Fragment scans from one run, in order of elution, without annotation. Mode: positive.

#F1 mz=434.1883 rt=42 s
       M/Z  Abundance
   86.0977         12
  118.0269          6
  120.0805          6
  129.1356          8
  144.1434          5
  150.0020          5
  169.0990         17
  201.0667         10
  215.0840          5
  242.0499          5
  244.1041          5
  247.0382          5
  254.1398          6
  260.9618          5
  289.1747          5
  318.0804          5
  352.2482          6
  371.9161          5
  392.1693          8
  406.1864          6
  416.1903          8
  434.1870        100

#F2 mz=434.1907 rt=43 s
       M/Z  Abundance
  115.0729          5
  127.0890         12
  146.1672          6
  165.0514          5
  166.0849         12
  170.0786          7
  201.0659          6
  204.0897          6
  210.0539          7
  217.9689          5
  252.0892          5
  257.1997         11
  267.1706          7
  277.1282          9
  278.0616          5
  323.1544          6
  369.1002          5
  376.1633          5
  392.1669          7
  393.1844          5
  432.1891          9
  434.1869        100

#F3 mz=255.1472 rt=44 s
       M/Z  Abundance
   87.0418          3
   89.0577          6
  113.0667          5
  121.0643          5
  125.0640          7
  132.0744          6
  153.0558          6
  154.0578          4
  155.1167          6
  165.1433          5
  166.0807          5
  167.1162         10
  168.1153          6
  190.0847          4
  195.1127         43
  196.1120          8
  215.8771          5
  238.1172        100
  239.1161          5

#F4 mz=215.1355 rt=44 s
       M/Z  Abundance
   85.0834          4
  114.9621          2
  116.0703        100
  117.0726         11
  118.0887          4
  119.0148          2
  132.0518          2
  156.0783          3
  156.0953          3
  167.0417          2
  169.1339          2
  195.1075          3
  199.1785          2
  215.1384         93

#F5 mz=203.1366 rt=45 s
       M/Z  Abundance
   86.0957          3
   87.0702          2
  132.1008          7
  138.1283          2
  156.1375        100
  157.1388         12

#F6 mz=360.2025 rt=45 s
       M/Z  Abundance
   98.0005          9
  120.0817         45
  132.0529          8
  133.0866         18
  140.0701         11
  164.0813          8
  166.0853        100
  167.0807         18
  189.1242          8
  195.0997          9
  195.1215         37
  197.0628         10
  242.1251         14
  261.2066          9
  315.0760         10
  325.1010          8
  326.1738         11
  329.0767         10
  343.1646         17
  343.2082         14
  352.1895          8
  360.2018         18

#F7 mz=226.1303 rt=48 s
       M/Z  Abundance
   87.0426          6
   89.0617          7
  103.0366          5
  107.0667          6
  119.0678          6
  131.9749          7
  133.0901          9
  158.0793          7
  163.0627         15
  163.0943         13
  166.9543          7
  167.0673          6
  175.0874          7
  181.0966          6
  184.9749          5
  186.9976          6
  191.0905         29
  195.1160          7
  204.9825          5
  207.9936          6
  209.1005        100
  210.1033          9

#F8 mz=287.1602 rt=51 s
       M/Z  Abundance
   86.0959         11
  116.1076          8
  139.0830          9
  143.1148          8
  146.9615         12
  171.1241          8
  171.1470         18
  175.0939          7
  183.1106         13
  185.1582         10
  188.1087          7
  189.1348         17
  201.1155         16
  215.1413          7
  245.1177          6
  254.1200          7
  255.1329          6
  265.9689          7
  269.1499         15
  271.0876          7
  281.8970          8
  287.1616        100

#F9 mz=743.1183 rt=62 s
       M/Z  Abundance
  105.0707         15
  122.0965         46
  123.0990          5
  224.9566          2
  230.0344          2
  311.9552          2
  316.1128          2
  318.9924          3
  334.9336          3
  444.0989          3
  457.9792          2
  477.9946          3
  521.9225          2
  527.5302          3
  535.0302          2
  558.0175          4
  621.6388          3
  622.0300        100
  622.9952          4
  623.0339         23
  624.0357          6
  648.4081          3

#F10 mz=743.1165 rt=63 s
       M/Z  Abundance
  105.0689         11
  122.0945         36
  123.0991          3
  287.9518          2
  289.9465          6
  303.9776          3
  351.9503          3
  352.9587          3
  444.9518          2
  475.9941          3
  477.9981          4
  558.0231          4
  562.2090          2
  590.8489          2
  622.0286        100
  623.0344         13
  690.5203          2

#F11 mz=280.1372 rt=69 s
       M/Z  Abundance
  116.0705         81
  119.0468         31
  136.0746        100
  137.0769          5
  138.0793          7
  176.0586          3
  182.0908          5
  183.9125          3
  187.1051          3
  189.1713          4
  194.0251          4
  198.0533          3
  208.9435          4
  220.0951          3
  228.1338          5
  237.0788          4
  239.9840          4
  250.9207          3
  251.0712          3
  262.1046          3
  262.8802          3
  280.1377          6

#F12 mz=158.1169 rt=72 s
       M/Z  Abundance
   81.0685         12
   85.0238          9
   86.0592          8
   87.0587          7
   90.9474         12
   97.0635         10
   98.0944         10
  106.9925         35
  125.0012         41
  128.9466          7
  129.1037          8
  133.9481          7
  133.9802         11
  135.9704          9
  147.0360         11
  155.0424          8
  158.1132        100

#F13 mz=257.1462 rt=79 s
       M/Z  Abundance
   87.0451         12
   94.0624          8
  110.0793          9
  120.0419          6
  167.0231          8
  169.0082         12
  172.0965          7
  175.1252          5
  176.1230          7
  195.1150         42
  197.1065          6
  204.1333          7
  204.9965          7
  213.1386         11
  220.1163          7
  238.1274          7
  239.1479         20
  240.1189          6
  241.8826          7
  257.1470        100

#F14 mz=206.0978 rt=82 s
       M/Z  Abundance
  118.0649         16
  132.0794          6
  143.0719         11
  144.0775         15
  145.0802          3
  146.0591         49
  147.0620          3
  159.0888         10
  160.0762          3
  170.0598          5
  188.0697        100
  189.0723         18

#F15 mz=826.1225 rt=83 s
       M/Z  Abundance
  188.0695         25
  203.0284          5
  205.0973         44
  206.0975          5
  210.9179          4
  267.9439          4
  291.9408          4
  292.9269          4
  433.8698          4
  435.9913          6
  459.1127          5
  465.1455          5
  477.9940          7
  540.0109          8
  559.0194          5
  587.9849          5
  621.7548          4
  622.0286        100
  623.0343         21
  624.0318          7
  644.0100         10
  710.6501          5

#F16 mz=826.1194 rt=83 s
       M/Z  Abundance
   98.9756          3
  144.0797          4
  146.0597          6
  147.0572          5
  188.0686         24
  205.0960          8
  206.1000          7
  237.9528          5
  243.9356          6
  287.9326          4
  332.9358          4
  393.9687          5
  449.0762          4
  456.9316          4
  540.0002          4
  559.0158          4
  565.0896          3
  618.5714          4
  621.9578          6
  622.0261        100
  623.0347         11
  747.0166          3

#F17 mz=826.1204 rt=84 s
       M/Z  Abundance
  133.0858          2
  170.0602          6
  188.0695         14
  189.0738          6
  205.0962         26
  206.0991          6
  222.9866          3
  237.1256          3
  247.9249          3
  288.1978          2
  330.9397          2
  331.9400          2
  351.9633          3
  392.0018          3
  413.8749          2
  475.9936          4
  479.9697          2
  540.0020          5
  541.6058          3
  568.2665          3
  622.0275        100
  623.0309         14

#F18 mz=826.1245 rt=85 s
       M/Z  Abundance
  186.9595          4
  188.0708         26
  189.0733          3
  205.0937         28
  206.9831          4
  242.1067          3
  252.9244          3
  269.9309          3
  331.9487          4
  342.0372          4
  401.0762          3
  413.9781          4
  477.9906         11
  540.0028          3
  558.0270          4
  621.9510          4
  622.0286        100
  623.0340         18
  624.0322          3
  655.5500          3
  657.5447          3
  676.5925          3

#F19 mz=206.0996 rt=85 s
       M/Z  Abundance
  118.0645          8
  119.0681          3
  130.0646          3
  132.0794          6
  142.0654          3
  143.0733          5
  144.0785         12
  146.0591         46
  147.0623          6
  159.0896          7
  170.0593          6
  188.0698        100
  189.0732         13
  206.1006          3

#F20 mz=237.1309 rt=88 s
       M/Z  Abundance
   87.0673          3
   91.0550          2
  118.0668          4
  119.0725         24
  120.0791          8
  172.1116          8
  190.1215        100
  191.1240         19
  218.1162          3
  237.1287         13

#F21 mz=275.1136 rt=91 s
       M/Z  Abundance
  129.1006         49
  142.0627         63
  156.0361         46
  157.1027         42
  160.0262         53
  167.9747         67
  172.9904         60
  197.0686         72
  205.0068         46
  205.0503         58
  225.0651        100
  228.0144         49
  228.1551         63
  229.9718         93
  235.1200         46
  236.0514         40
  246.9668         58
  252.9969         60
  259.1083         40

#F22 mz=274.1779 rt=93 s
       M/Z  Abundance
  115.0867          7
  116.0733         11
  117.0723         14
  129.1002        100
  132.0984         11
  143.0788         10
  153.0630         11
  157.0971         39
  179.0444         15
  200.9142         11
  209.1903         11
  228.1628         19
  254.2408          9
  256.0876          7

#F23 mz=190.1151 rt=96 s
       M/Z  Abundance
  116.9619         27
  117.9650         20
  118.0603         31
  119.0706         86
  120.0703         21
  125.0933         18
  131.9728         15
  132.0757         23
  136.9489         19
  143.0706         17
  145.0843         24
  146.0569         38
  147.0615        100
  156.0583         16
  156.0785         28
  164.0679         15
  166.0174         11
  171.0616         27
  188.0653         31

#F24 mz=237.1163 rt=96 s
       M/Z  Abundance
   87.0682          3
  118.0638          5
  119.0725         19
  120.0794          6
  131.0478          3
  166.0860          7
  172.1120         10
  190.1225        100
  191.1238         12
  218.1138          3

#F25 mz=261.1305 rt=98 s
       M/Z  Abundance
   84.0822          6
   86.0962          5
  132.1001         16
  156.0648          5
  170.9542          5
  203.0801          5
  225.1660         10
  237.0216          8
  242.0909          8
  243.1306          7
  244.9356          4
  244.9863          8
  245.0963          5
  251.0392          6
  261.1299        100

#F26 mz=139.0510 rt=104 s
       M/Z  Abundance
  100.9899          6
  104.0306          8
  116.9608         15
  117.0366          9
  126.0445         28
  129.9750          6
  135.0476         16
  136.0544         12
  139.0513        100

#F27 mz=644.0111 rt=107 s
       M/Z  Abundance
  192.9369          8
  204.0922          7
  208.0307          7
  208.9752         10
  226.1280         12
  241.0723          9
  267.9452          7
  268.9398          7
  323.9435         13
  354.1064          8
  373.0285         10
  426.2740         12
  512.8781          8
  522.6481         10
  552.8143          7
  557.1348         17
  557.1977          7
  558.7462          8
  575.0634          7
  602.0165          9
  641.0266         10
  644.0115        100

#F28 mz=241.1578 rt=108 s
       M/Z  Abundance
   89.0598         47
   90.0642         38
  123.0434         17
  133.0866        100
  134.0839         45
  151.0971         10
  152.0976         11
  170.0655         14
  172.9483          9
  178.1142         10
  186.0619         15
  195.1190          8
  196.1221         13
  208.0742         10
  222.1407         14
  223.1700         10
  226.9465         10
  238.9267          9
  239.1508         34

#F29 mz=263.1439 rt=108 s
       M/Z  Abundance
   89.0584          2
  132.0791          2
  144.0792          3
  233.0607          3
  245.1065          3
  261.0929          4
  261.1311        100

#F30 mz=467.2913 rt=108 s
       M/Z  Abundance
   82.0267          5
   86.0944          3
  116.0709         15
  185.0802          4
  216.1228          3
  219.0384          4
  229.1534        100
  230.1576         16
  231.1387          3
  231.1637          4
  255.0916          4
  284.9753          6
  294.1164          6
  307.1620          4
  362.1547          6
  371.0787          4
  400.9558          4
  404.8176          5
  426.7550          3
  432.2306          4
  444.8644          3
  451.0632          6

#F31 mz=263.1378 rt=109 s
       M/Z  Abundance
  109.0285          3
  139.0449          2
  213.1414          2
  261.1299        100
  263.1351         33

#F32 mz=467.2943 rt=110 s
       M/Z  Abundance
   86.0976          6
  116.0687         25
  117.0731          5
  120.0773          5
  200.9526          6
  229.0145          6
  229.1137          6
  229.1549        100
  230.1376          5
  230.1646         10
  231.1709          5
  253.9965          5
  301.1796          6
  345.2547          7
  383.0704          6
  412.8079          6
  415.0227          4
  426.2863          7
  429.1442          6
  429.4388          4
  452.0898          4
  464.9247          5

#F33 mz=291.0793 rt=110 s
       M/Z  Abundance
   86.0969         10
  100.0720         11
  131.0765         10
  132.1078         12
  145.0140         16
  160.0774         21
  180.0283         11
  195.1155         10
  199.0436         11
  207.0526         23
  230.1597         10
  234.9371         10
  238.9131         12
  245.1055         14
  249.0971         12
  250.1325         13
  251.0816         10
  260.0791         12
  264.1472         10
  265.0988         14
  272.1602         16
  289.0892        100

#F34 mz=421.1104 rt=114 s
       M/Z  Abundance
  113.0381          8
  116.0693          6
  121.0625          6
  135.1140         10
  140.0804          8
  141.8135          9
  158.9361         10
  183.0611          8
  195.0790          8
  206.0332          8
  244.0134         10
  267.0995          7
  277.0897          7
  311.0219          7
  323.0533          7
  327.1393          7
  330.0865          8
  375.1099          8
  382.1429          7
  387.1783          7
  419.2100         10
  421.1063        100

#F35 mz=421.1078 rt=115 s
       M/Z  Abundance
   86.0964          8
  135.0437          6
  136.0782          6
  142.9990          9
  148.0569          6
  151.0350         14
  155.0123          6
  155.0825          8
  165.0522          7
  172.1306          6
  219.0570          7
  240.0962          6
  247.9005          7
  248.0417          6
  258.0227          7
  258.9865          6
  278.1873          8
  295.0674          7
  378.9572          6
  385.2128          6
  419.1949         11
  421.1107        100

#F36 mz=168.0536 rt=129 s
       M/Z  Abundance
   84.9594          6
  113.0122          2
  122.0387          2
  124.0876          2
  125.9859          2
  126.0452         12
  131.9697          2
  134.9752          2
  139.0508          2
  146.0399          6
  147.0367          3
  148.0572          9
  149.0386          2
  149.0586          3
  151.0967          3
  153.0500          2
  155.0208          2
  155.0500          4
  158.9727          3
  161.9993          2
  163.0244          2
  168.0537        100

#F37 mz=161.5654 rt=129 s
       M/Z  Abundance
   97.9928          4
  100.9952          5
  113.0371         11
  117.0371         16
  118.9997          5
  122.0399          6
  126.0434         44
  132.0237          6
  135.0503         18
  138.0144          4
  139.0518        100
  141.0476          5
  142.9975          4
  145.0180         21
  148.0555         77
  149.0568          5
  151.0336          6

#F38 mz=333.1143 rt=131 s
       M/Z  Abundance
   86.0964          1
  116.0729          2
  134.9969          1
  139.1306          1
  169.0978          1
  177.0471          1
  187.1417          1
  188.1502          1
  207.0543          1
  217.1389          1
  233.0638          1
  251.0811          1
  263.1111          1
  264.0814          1
  268.1426          1
  269.1388          1
  275.1096          9
  276.1086          1
  277.0937          1
  287.1107          1
  331.2298          2
  333.1142        100

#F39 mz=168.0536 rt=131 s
       M/Z  Abundance
  100.0280          3
  114.9739          2
  125.9856          2
  126.0440          4
  126.9865          1
  130.0805          3
  138.0532          1
  139.0509         14
  143.9991          2
  148.0499          1
  149.0170          3
  159.0502          3
  166.1153          4
  168.0533        100

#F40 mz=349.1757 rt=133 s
       M/Z  Abundance
   91.0565          5
  116.0723          5
  121.0640         26
  137.0190          6
  149.0737          6
  207.0492         13
  217.0292          6
  227.1843          6
  229.1206         14
  229.9180          5
  235.0485         16
  243.0678          8
  255.0915          6
  287.1089          5
  293.1287         10
  321.1344          7
  333.1032          5
  339.1305         17
  340.1379          9
  347.0693          6
  347.1580          6
  349.1769        100

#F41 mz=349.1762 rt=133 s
       M/Z  Abundance
  121.0637         12
  160.0781          5
  167.0816         20
  171.0353          8
  171.1461          9
  199.1824          5
  215.0785          5
  224.0780          6
  225.0208          6
  227.1954          5
  229.1246          9
  231.0978          6
  235.0439         12
  253.0579         10
  272.1153          5
  277.1410          6
  285.1184          4
  291.0732          5
  329.2184          5
  339.1371         11
  347.1670         14
  349.1764        100

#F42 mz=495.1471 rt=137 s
       M/Z  Abundance
  129.0705          4
  130.0495          3
  142.9357          4
  143.0796          3
  152.9523          5
  202.1058          3
  231.0897          4
  248.0667          3
  255.0660          3
  276.0563          4
  281.0338          4
  294.0421          4
  375.1993         14
  388.1380          3
  424.7408          3
  440.2131          4
  454.0785          4
  463.1474          4
  489.1819          4
  492.2074          4
  493.1583          6
  495.1475        100

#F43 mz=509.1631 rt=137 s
       M/Z  Abundance
  168.0018          5
  175.1021          4
  198.0814          4
  213.0790          4
  239.0857          7
  243.1202          5
  306.1033          5
  315.0592          4
  322.1328          4
  327.2046          7
  328.2071          6
  358.1544          6
  365.1862          4
  393.2163          5
  394.1714          4
  435.1927          4
  465.1452          6
  467.2630          4
  497.7680          4
  507.1455          4
  507.2604         13
  509.1670        100

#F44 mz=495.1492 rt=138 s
       M/Z  Abundance
  116.0742          4
  175.9981          3
  177.0076          4
  213.1192          3
  227.0907          3
  261.1440          3
  307.0641          3
  326.1364          3
  331.7870          3
  335.0653          3
  369.2081          3
  375.1974         10
  377.0407          3
  381.6773          3
  393.1196          3
  394.1209          4
  459.1272          3
  471.1292          3
  493.0766          3
  493.1772          8
  493.2404          7
  495.1482        100

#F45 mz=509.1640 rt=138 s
       M/Z  Abundance
  120.0742          9
  137.0545          8
  143.0819          7
  145.0500          7
  189.0131          7
  196.0780          7
  201.1233         11
  202.1247          8
  231.0707          8
  246.1533          7
  251.1371          7
  330.1470          8
  349.1738          9
  389.0335          7
  405.1986          7
  429.1732         14
  447.8619          7
  480.1719          7
  482.0411          7
  507.0900          8
  507.1489          7
  509.1617        100

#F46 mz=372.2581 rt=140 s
       M/Z  Abundance
   89.0605         38
  133.0836          8
  161.0426         15
  163.0460          9
  177.1114         20
  185.0704         10
  185.0971          8
  191.0972         10
  215.1377         11
  310.0984          9
  321.1330          8
  327.1970        100
  328.2057         26
  328.9935         10
  329.2078         16
  332.1191          9
  337.1571         17
  338.0975          8
  339.0055          8
  347.1161          9
  359.0183          8
  372.2581         91

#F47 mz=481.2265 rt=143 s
       M/Z  Abundance
  105.0560          5
  135.0126          5
  148.0584          6
  188.1454          5
  219.1452          7
  237.1309          6
  239.1597          6
  277.0861          6
  286.1124          5
  301.0622          6
  327.1977          5
  339.1277          5
  393.2064          9
  394.2206          7
  426.0826          6
  439.9169          5
  461.2067          6
  470.1179          7
  471.2390          5
  479.1004          6
  479.2371          8
  481.2238        100

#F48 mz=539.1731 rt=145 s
       M/Z  Abundance
  120.0781          4
  140.0653          4
  174.0777          3
  180.0407          3
  191.1387          3
  216.0903          3
  218.0546          3
  237.1360          3
  239.0862          4
  260.0187          3
  262.1739          3
  269.1184          3
  283.1163          3
  397.0493          4
  419.2245          7
  427.6803          3
  437.2350         13
  439.2446          5
  523.2550          3
  537.1774          3
  537.2709          4
  539.1744        100

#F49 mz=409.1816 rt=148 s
       M/Z  Abundance
  407.1869        100
  409.1829         71

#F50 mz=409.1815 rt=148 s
       M/Z  Abundance
  207.0533          2
  233.0685          2
  275.1112          2
  349.1814          5
  363.1602          2
  407.1888         66
  409.1822        100

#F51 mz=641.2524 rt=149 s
       M/Z  Abundance
   89.0595         15
  133.0848         24
  156.0104         13
  177.1105         10
  221.1364          2
  271.0308         13
  272.0315          2
  283.1754          2
  327.1978          2
  371.2268        100
  372.2305         16
  373.2309          2

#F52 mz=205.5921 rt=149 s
       M/Z  Abundance
   99.0029          4
  100.9917          4
  126.0405          9
  135.0461          9
  139.0503         18
  143.0012          4
  145.0154         13
  148.0563         24
  161.0645         73
  161.1118          4
  163.0269         21
  181.0371         17
  183.0771        100
  184.0789         11
  189.0435         20
  190.0426          4

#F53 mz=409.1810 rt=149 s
       M/Z  Abundance
  349.1830         13
  350.1844          3
  407.1877        100
  409.1836         25

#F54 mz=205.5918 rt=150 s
       M/Z  Abundance
  119.0038          6
  126.0472         11
  134.0552          5
  135.0471          7
  139.0509         17
  145.0136         20
  148.0585         20
  161.0646         78
  162.0685          9
  163.0274         53
  174.0735          8
  177.0393          6
  181.0371          9
  183.0511          8
  183.0780        100
  184.0820         12
  189.0426         26
  204.0204          8

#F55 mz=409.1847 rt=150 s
       M/Z  Abundance
  349.1827         11
  407.1880        100
  409.1890          8

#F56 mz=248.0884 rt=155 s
       M/Z  Abundance
  118.0846         20
  119.0878          4
  121.0114          3
  124.0800          3
  128.0687          2
  129.1100          2
  159.0492          3
  163.9737          2
  178.0908          2
  184.1086          4
  203.0771          4
  206.1518          2
  208.0923          2
  209.1321          3
  210.1634          2
  219.0925          2
  225.1020          4
  230.0450          2
  230.1395          2
  231.1597          2
  248.0889        100

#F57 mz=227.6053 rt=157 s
       M/Z  Abundance
   82.0564          3
   89.0584          4
  135.0479          4
  139.0531         22
  145.0158         17
  148.0567          6
  150.0895          4
  152.0572          5
  161.0642         37
  163.0262         34
  174.0708         12
  180.1001          7
  181.0374         20
  183.0777         58
  189.0424          9
  196.0854          7
  205.0411          4
  205.0889        100
  206.0872          4
  207.0523         37
  225.0640          4
  226.0268          4

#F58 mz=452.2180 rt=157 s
       M/Z  Abundance
  393.2084         45
  394.2119          8
  452.2180        100

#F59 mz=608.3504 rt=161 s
       M/Z  Abundance
   89.0577         27
  127.0384         12
  133.0845         34
  177.1097         26
  219.1152         11
  221.1374         12
  224.0953         10
  251.0851         13
  268.0597         20
  280.0913         16
  327.2020         11
  335.1371         10
  340.1342         12
  372.0784         13
  415.9944         12
  417.2136         11
  459.2824         56
  460.2785         21
  465.0981         12
  562.3040         11
  593.3257         16
  608.3483        100

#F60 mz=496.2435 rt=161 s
       M/Z  Abundance
   89.0576          5
  129.0555          5
  133.0855          8
  155.0634          7
  187.1080          5
  249.1176          6
  250.8319          7
  253.1349          5
  261.1309          5
  269.0859          6
  303.1788          6
  331.1761          6
  375.0758          4
  393.2129          7
  407.1966         10
  421.2217          4
  439.6829          5
  451.2128          6
  481.2569          5
  493.1898          6
  493.2447          6
  496.2453        100

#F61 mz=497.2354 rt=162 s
       M/Z  Abundance
   89.0585          1
  305.1585          1
  495.1613          1
  495.2382         49
  497.2353        100

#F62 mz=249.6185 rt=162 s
       M/Z  Abundance
   89.0606          4
  139.0517          8
  145.0164         13
  148.0572          3
  152.0625          3
  161.0638         40
  163.0262         17
  174.0711          4
  181.0382          9
  182.0435          3
  183.0775         26
  189.0420         28
  196.0865         11
  205.0893         34
  207.0535         36
  218.0954          5
  225.0616          7
  227.1032        100
  228.1075          3
  233.0687         25
  234.0698          4

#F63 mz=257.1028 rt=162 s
       M/Z  Abundance
   89.0606         12
   90.0631          7
  125.0250          8
  133.0303          7
  138.0305         22
  146.0405         13
  147.0360         34
  154.0445          7
  160.0449         17
  169.0477          6
  182.0541         14
  198.0720          7
  203.0012          7
  204.0728         25
  205.0137         17
  223.0214          9
  226.0816          9
  235.0872         16
  248.0373          6
  249.0428         18
  251.0477          6
  257.1031        100

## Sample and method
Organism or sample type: Homo sapiens
Acquired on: maXis impact HD
Study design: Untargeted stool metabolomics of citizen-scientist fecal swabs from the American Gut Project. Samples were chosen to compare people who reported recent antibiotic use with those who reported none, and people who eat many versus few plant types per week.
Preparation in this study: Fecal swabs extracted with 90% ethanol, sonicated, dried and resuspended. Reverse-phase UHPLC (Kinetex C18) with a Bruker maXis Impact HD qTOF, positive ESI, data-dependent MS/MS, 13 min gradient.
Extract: 90% ethanol-water
Material: stool (fecal swab)
Method: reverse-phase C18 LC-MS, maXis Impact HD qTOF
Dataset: American Gut Phase 1 - Metabolomics
Repository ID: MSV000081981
